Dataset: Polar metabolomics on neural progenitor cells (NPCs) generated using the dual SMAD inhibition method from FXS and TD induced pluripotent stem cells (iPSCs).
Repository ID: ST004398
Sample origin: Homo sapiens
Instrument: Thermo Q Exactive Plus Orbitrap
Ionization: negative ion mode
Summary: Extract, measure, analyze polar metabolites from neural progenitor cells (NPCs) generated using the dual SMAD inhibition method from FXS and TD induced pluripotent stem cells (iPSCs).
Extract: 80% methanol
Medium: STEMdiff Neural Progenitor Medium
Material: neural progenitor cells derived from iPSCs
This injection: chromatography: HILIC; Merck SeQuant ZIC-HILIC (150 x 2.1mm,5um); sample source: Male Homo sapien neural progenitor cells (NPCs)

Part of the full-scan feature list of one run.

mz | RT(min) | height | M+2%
312.122 | 5.76 | 1.4e5 | -
244.120 | 5.76 | 1.4e5 | -
204.077 | 5.76 | 1.4e5 | -
236.094 | 5.76 | 1.3e5 | -
233.104 | 5.76 | 1.2e5 | -
203.082 | 5.79 | 9.8e5 | -
243.099 | 5.79 | 5.0e5 | -
201.089 | 5.79 | 3.4e5 | -
174.041 | 5.79 | 2.8e5 | -
186.041 | 5.79 | 2.6e5 | -
192.088 | 5.79 | 2.1e5 | -
188.082 | 5.79 | 2.1e5 | -
112.003 | 5.79 | 2.0e5 | -
242.068 | 5.79 | 1.9e5 | -
174.049 | 5.79 | 1.7e5 | -
256.084 | 5.79 | 1.7e5 | -
280.132 | 5.79 | 1.6e5 | -
241.120 | 5.79 | 1.4e5 | -
283.095 | 5.79 | 1.3e5 | -
419.042 | 5.79 | 4.8e5 | -
428.134 | 5.79 | 2.6e5 | -
278.116 | 5.79 | 1.9e5 | -
189.003 | 5.81 | 6.2e5 | -
126.018 | 5.81 | 5.5e5 | -
85.039 | 5.81 | 2.4e5 | -
437.053 | 5.81 | 2.2e5 | -
130.050 | 5.81 | 1.8e5 | -
757.253 | 5.81 | 1.7e5 | -
91.039 | 5.81 | 1.6e5 | -
302.052 | 5.81 | 1.6e5 | -
418.046 | 5.81 | 1.3e5 | -
144.029 | 5.83 | 1.0e6 | -
187.072 | 5.83 | 5.4e5 | -
336.057 | 5.83 | 3.0e5 | -
103.039 | 5.83 | 1.8e5 | -
519.155 | 5.84 | 1.8e5 | -
384.144 | 5.84 | 1.5e5 | -
515.030 | 5.84 | 1.5e5 | -
192.033 | 5.86 | 4.1e5 | -
156.040 | 5.86 | 1.5e5 | -
